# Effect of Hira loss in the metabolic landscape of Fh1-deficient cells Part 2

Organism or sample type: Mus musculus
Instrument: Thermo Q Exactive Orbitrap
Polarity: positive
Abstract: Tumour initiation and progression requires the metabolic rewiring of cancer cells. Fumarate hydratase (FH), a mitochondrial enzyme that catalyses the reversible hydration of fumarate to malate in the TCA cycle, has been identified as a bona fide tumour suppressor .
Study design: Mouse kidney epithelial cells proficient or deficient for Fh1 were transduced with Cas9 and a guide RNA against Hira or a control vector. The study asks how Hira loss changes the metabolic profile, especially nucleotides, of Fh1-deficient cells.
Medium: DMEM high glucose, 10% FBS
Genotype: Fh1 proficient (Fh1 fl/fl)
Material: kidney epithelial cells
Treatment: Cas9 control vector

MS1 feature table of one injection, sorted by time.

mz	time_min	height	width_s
528.856	17.89	3.3e5	8
793.766	17.89	3.0e5	8
866.761	17.89	3.0e5	14
499.828	17.89	2.6e5	9
605.793	17.89	2.5e5	9
442.876	17.89	2.4e5	12
759.823	17.89	1.2e5	9
853.795	17.91	1.5e6	11
696.821	17.91	1.5e6	11
769.812	17.91	1.3e6	12
764.739	17.91	1.2e6	12
844.776	17.91	9.8e5	12
581.838	17.91	9.0e5	10
826.739	17.91	8.5e5	11
665.820	17.91	8.5e5	9
698.765	17.91	8.5e5	12
742.757	17.91	8.4e5	12
398.885	17.91	8.4e5	15
157.084	17.91	8.3e5	21
707.811	17.91	8.1e5	9
623.830	17.91	7.9e5	11
875.776	17.91	7.1e5	9
634.820	17.91	6.9e5	11
833.785	17.91	6.6e5	12
382.879	17.91	5.0e5	11
729.793	17.91	4.8e5	10
590.856	17.91	4.6e5	11
687.802	17.91	4.4e5	7
561.829	17.91	4.3e5	11
528.888	17.91	4.0e5	11
663.847	17.91	3.9e5	14
831.812	17.91	3.6e5	10
316.921	17.91	3.5e5	13
865.285	17.91	3.3e5	6
848.719	17.91	3.3e5	8
739.312	17.91	3.1e5	6
855.766	17.91	2.9e5	11
317.916	17.91	2.6e5	14
104.008	17.91	2.6e5	8
248.931	17.91	2.4e5	16
644.340	17.91	2.0e5	11
422.885	17.91	1.5e5	10
342.897	17.91	1.4e5	11
72.758	17.91	1.4e5	9
666.321	17.91	1.3e5	13
229.141	17.93	1.5e6	25
811.803	17.93	1.5e6	11
309.204	17.93	1.4e6	19
842.804	17.93	1.3e6	13
780.803	17.93	1.3e6	12
862.813	17.93	1.1e6	15
106.972	17.93	9.3e5	20
895.786	17.93	8.3e5	11
215.125	17.93	7.0e5	28
168.939	17.93	5.2e5	14
854.295	17.93	5.0e5	9
789.821	17.93	5.0e5	13
801.313	17.93	4.3e5	10
812.304	17.93	4.3e5	8
168.952	17.93	4.0e5	16
843.305	17.93	4.0e5	10
781.305	17.93	3.6e5	7
751.775	17.93	3.2e5	9
686.330	17.93	2.9e5	10
497.856	17.93	2.7e5	10
70.316	17.93	1.9e5	10
168.956	17.93	1.9e5	15
199.094	17.93	1.6e5	20
236.933	17.93	1.3e5	14
685.830	17.95	1.3e6	12
442.901	17.95	1.3e6	16
674.839	17.95	1.3e6	11
643.839	17.95	1.2e6	12
749.802	17.95	8.5e5	10
381.878	17.95	8.1e5	16
348.990	17.95	7.4e5	19
274.895	17.95	7.4e5	14
350.987	17.95	6.7e5	20
404.887	17.95	5.7e5	16
603.820	17.95	5.3e5	11
102.974	17.95	5.0e5	14
539.847	17.95	4.6e5	14
699.796	17.95	4.2e5	14
382.905	17.95	4.0e5	10
873.802	17.95	4.0e5	6
519.838	17.95	4.0e5	9
759.322	17.95	3.3e5	7
621.857	17.95	2.9e5	13
340.860	17.95	2.9e5	10
173.078	17.95	2.7e5	10
235.016	17.95	2.4e5	9
638.797	17.95	1.2e5	13
758.821	17.98	1.3e6	14
128.993	17.98	1.2e6	9
128.912	17.98	8.1e5	6
166.975	17.98	5.9e5	21
594.805	17.98	3.3e5	12
896.285	17.98	2.8e5	9
352.984	17.98	2.8e5	6
254.933	17.98	2.3e5	12
234.884	17.98	1.6e5	8
128.963	18.00	1.1e6	16
128.940	18.00	7.9e5	9
105.042	18.00	4.5e5	20
717.332	18.00	3.0e5	5
274.890	18.00	2.9e5	18
164.136	18.00	2.5e5	15
234.953	18.00	2.2e5	16
296.051	18.00	1.8e5	4
128.969	18.02	1.5e6	14
227.125	18.02	2.3e5	10
234.878	18.02	2.2e5	9
168.968	18.02	2.2e5	10
274.958	18.02	2.0e5	11
659.779	18.02	1.8e5	10
128.994	18.04	4.7e5	9
84.911	18.04	2.2e5	9
234.821	18.04	1.6e5	9
98.984	18.06	5.7e5	6
608.777	18.06	2.1e5	4
257.136	18.06	1.7e5	26
735.807	18.06	1.7e5	5
462.820	18.08	1.1e6	6
502.838	18.08	1.0e6	6
586.821	18.08	8.0e5	6
648.821	18.08	6.9e5	8
732.803	18.08	6.0e5	6
502.813	18.08	5.4e5	8
524.821	18.08	5.4e5	8
568.784	18.08	5.0e5	5
670.803	18.08	4.7e5	6
626.839	18.08	4.3e5	6
608.802	18.08	4.3e5	6
816.785	18.08	3.9e5	5
692.785	18.08	3.8e5	5
710.822	18.08	3.7e5	6
228.007	18.08	3.6e5	9
546.803	18.08	3.6e5	5
630.785	18.08	2.9e5	5
754.785	18.08	2.9e5	5
652.766	18.08	2.5e5	5
436.841	18.08	2.4e5	5
714.767	18.08	2.1e5	5
458.875	18.08	1.8e5	8
794.803	18.08	1.6e5	5
396.874	18.10	1.4e6	8
480.857	18.10	1.2e6	6
440.838	18.10	1.1e6	6
542.857	18.10	1.0e6	6
224.912	18.10	1.0e6	8
564.839	18.10	1.0e6	6
330.876	18.10	3.8e5	6
686.777	18.10	3.4e5	5
748.777	18.10	2.8e5	6
374.866	18.10	2.5e5	6
374.892	18.10	2.2e5	8
336.871	18.10	2.1e5	6
624.776	18.10	1.9e5	5
406.202	18.10	1.3e5	11
314.890	18.10	1.3e5	5
79.021	18.12	1.4e6	25
228.910	18.12	9.6e5	8
412.822	18.12	9.5e5	5
434.830	18.12	8.4e5	6
558.831	18.12	7.5e5	6
186.918	18.12	7.2e5	9
496.831	18.12	7.1e5	6
478.794	18.12	6.0e5	6
580.813	18.12	5.4e5	6
456.812	18.12	5.2e5	6
518.812	18.12	4.9e5	6
664.795	18.12	3.4e5	6
540.794	18.12	3.2e5	5
602.794	18.12	3.0e5	5
374.827	18.12	2.2e5	4
642.812	18.12	1.9e5	5
726.794	18.12	1.6e5	5
414.820	18.12	1.2e5	6
328.866	18.14	1.4e6	8
412.848	18.14	9.3e5	8
284.876	18.14	6.8e5	8
512.805	18.14	6.3e5	8
428.796	18.14	6.0e5	6
308.856	18.14	5.4e5	6
596.787	18.14	5.2e5	6
494.768	18.14	4.0e5	5
80.954	18.14	3.9e5	13
240.886	18.14	3.6e5	8
534.786	18.14	3.3e5	6
472.786	18.14	3.2e5	6
680.769	18.14	2.9e5	6
352.845	18.14	2.7e5	6
618.768	18.14	2.4e5	5
330.864	18.14	2.2e5	6
702.750	18.14	2.1e5	5
474.849	18.14	1.8e5	5
780.724	18.14	1.5e5	5
556.768	18.14	1.5e5	6
414.846	18.14	1.2e5	6
96.928	18.16	1.2e6	5
388.803	18.16	9.1e5	8
428.822	18.16	8.1e5	7
244.884	18.16	8.1e5	9
574.805	18.16	5.9e5	8
450.804	18.16	5.3e5	8
324.830	18.16	4.2e5	7
368.820	18.16	3.0e5	9
510.742	18.16	2.5e5	6
550.760	18.16	2.3e5	7
490.823	18.16	2.2e5	6
390.801	18.16	1.9e5	6
430.820	18.16	1.8e5	7
390.866	18.16	1.4e5	5
796.698	18.16	1.3e5	6
366.822	18.18	1.4e6	7
344.840	18.18	1.2e6	10
129.139	18.18	8.7e5	155
404.777	18.18	6.6e5	6
590.779	18.18	4.8e5	9
444.771	18.18	4.5e5	6
466.778	18.18	4.3e5	9
528.779	18.18	3.9e5	9
612.761	18.18	3.6e5	7
628.735	18.18	3.2e5	9
488.760	18.18	2.7e5	7
346.838	18.18	2.4e5	7
300.850	18.18	2.4e5	7
164.897	18.18	2.3e5	11
504.734	18.18	2.3e5	5
712.716	18.18	2.2e5	7
406.775	18.18	2.1e5	9
506.796	18.18	1.9e5	9
122.945	18.18	1.7e5	11
696.742	18.18	1.7e5	7
530.777	18.18	1.6e5	7
734.698	18.18	1.5e5	9
468.776	18.18	1.4e5	7
630.733	18.18	1.4e5	7
674.760	18.18	1.3e5	6
406.840	18.18	1.3e5	7
246.882	18.18	1.3e5	7
260.857	18.21	1.3e6	9
338.806	18.21	1.2e6	9
382.796	18.21	1.1e6	9
218.866	18.21	1.0e6	9
360.814	18.21	9.1e5	10
444.796	18.21	7.7e5	7
544.753	18.21	4.1e5	9
138.919	18.21	3.9e5	11
245.115	18.21	3.4e5	16
340.804	18.21	3.2e5	7
384.794	18.21	3.0e5	9
420.751	18.21	2.7e5	9
482.752	18.21	2.7e5	9
262.856	18.21	2.5e5	10
644.708	18.21	2.2e5	9
526.716	18.21	1.9e5	7
446.794	18.21	1.8e5	9
566.734	18.21	1.8e5	9
338.832	18.21	1.7e5	9
728.691	18.21	1.7e5	8
460.744	18.21	1.7e5	9
592.777	18.21	1.6e5	7
422.814	18.21	1.6e5	6
560.726	18.21	1.5e5	8
608.751	18.21	1.5e5	8
750.671	18.21	1.3e5	5
546.750	18.21	1.3e5	8
666.689	18.21	1.3e5	5
96.928	18.23	1.3e6	8
232.842	18.23	1.0e6	9
276.831	18.23	8.6e5	9
314.787	18.23	7.0e5	9
325.177	18.23	6.3e5	18
460.770	18.23	5.1e5	8
354.780	18.23	5.0e5	8
398.770	18.23	4.6e5	8
606.753	18.23	4.0e5	8
376.788	18.23	3.8e5	9
234.840	18.23	3.5e5	9
180.871	18.23	3.2e5	9
362.812	18.23	2.8e5	8
316.785	18.23	2.7e5	9
322.858	18.23	2.6e5	9
622.727	18.23	2.3e5	8
278.829	18.23	2.1e5	9
400.768	18.23	1.7e5	8
160.880	18.23	1.7e5	11
378.785	18.23	1.5e5	8
646.706	18.23	1.5e5	6
522.770	18.23	1.4e5	6
201.089	18.23	1.4e5	14
160.922	18.23	1.3e5	8
196.878	18.23	1.2e5	11
160.890	18.23	1.2e5	10
364.964	18.25	5.1e5	23
356.778	18.25	1.6e5	9
462.768	18.25	1.6e5	9
476.744	18.25	1.3e5	6
231.099	18.27	1.6e5	20
243.981	18.31	5.2e5	21
198.923	18.31	2.4e5	19
368.958	18.31	2.2e5	19
232.040	18.33	3.8e5	28
441.188	18.33	2.1e5	33
421.173	18.35	2.0e5	33
332.162	18.35	1.5e5	21
212.118	18.35	1.4e5	55
277.095	18.37	3.7e5	28
203.223	18.40	3.9e5	121
98.984	18.42	7.2e5	21
372.830	18.46	1.9e5	18
98.984	18.50	7.7e5	5
88.076	18.54	6.0e5	39
412.822	18.56	1.2e5	18
168.946	18.59	1.3e6	5
250.892	18.59	1.2e6	18
234.918	18.59	1.2e6	26
98.984	18.59	8.1e5	5
274.910	18.59	6.4e5	24
290.884	18.59	5.9e5	24
334.874	18.59	3.7e5	17
318.900	18.59	3.1e5	19
356.856	18.59	2.7e5	15
296.918	18.59	2.4e5	6
252.928	18.59	2.0e5	5
340.882	18.59	1.9e5	23
312.892	18.59	1.8e5	18
268.902	18.59	1.6e5	18
396.848	18.59	1.5e5	19
418.856	18.59	1.3e5	14
112.112	18.61	3.0e5	123
157.170	18.61	2.8e5	127
98.984	18.67	8.5e5	5
136.022	18.69	5.2e5	126
282.871	18.69	1.2e5	24
114.091	18.71	1.3e6	78
88.076	18.71	7.1e5	18
135.102	18.71	5.4e5	486
242.878	18.71	1.9e5	32
202.886	18.73	1.2e5	36
98.984	18.76	8.7e5	5
180.904	18.76	2.0e5	44
130.050	18.76	1.2e5	123
141.113	18.78	1.6e5	129
111.067	18.78	1.5e5	104
72.081	18.86	6.5e5	45
98.984	18.88	9.2e5	10
226.904	18.90	2.2e5	54
186.912	18.99	2.3e5	74
184.073	19.03	4.0e5	148
212.109	19.08	1.2e5	38
266.897	19.16	1.2e5	38
89.107	19.21	7.6e5	65
88.076	19.21	7.3e5	18
72.081	19.21	6.2e5	30
164.930	19.21	4.8e5	100
180.964	19.21	1.9e5	115
186.944	19.21	1.8e5	110
212.010	19.23	1.2e5	51
157.097	19.25	1.2e5	99
226.937	19.27	1.3e5	60
142.948	19.31	3.9e5	240
129.139	19.33	7.5e5	56
202.922	19.35	1.5e5	101
212.078	19.38	1.2e5	19
158.165	19.40	4.0e5	59
212.179	19.42	1.2e5	18
212.060	19.44	1.4e5	22
98.984	19.46	9.1e5	14
123.040	19.46	3.8e5	74
212.109	19.46	1.9e5	185
79.021	19.51	1.3e6	10
212.128	19.51	1.6e5	9
212.118	19.51	1.4e5	22
136.076	19.61	1.1e6	517
89.107	19.61	5.7e5	41
98.984	19.63	8.8e5	9
212.063	19.70	2.4e5	31
287.149	19.72	2.1e5	207
98.984	19.74	9.1e5	6
300.195	19.74	2.6e5	73
212.066	19.74	1.7e5	45
212.009	19.74	1.3e5	13
79.021	19.76	1.5e6	18
112.087	19.80	1.2e5	125
236.113	19.83	1.9e5	200
212.178	19.83	1.4e5	28
98.984	19.85	8.3e5	15
288.225	19.87	3.6e5	222
212.078	19.87	1.5e5	13
102.055	19.87	1.3e5	170
215.094	19.89	2.3e5	216
212.011	19.89	1.4e5	28
218.949	19.89	1.2e5	160
212.103	19.93	4.1e5	107
372.066	19.93	1.4e5	97
270.148	19.93	1.3e5	61
374.063	19.93	1.2e5	105
423.183	20.00	3.4e5	69
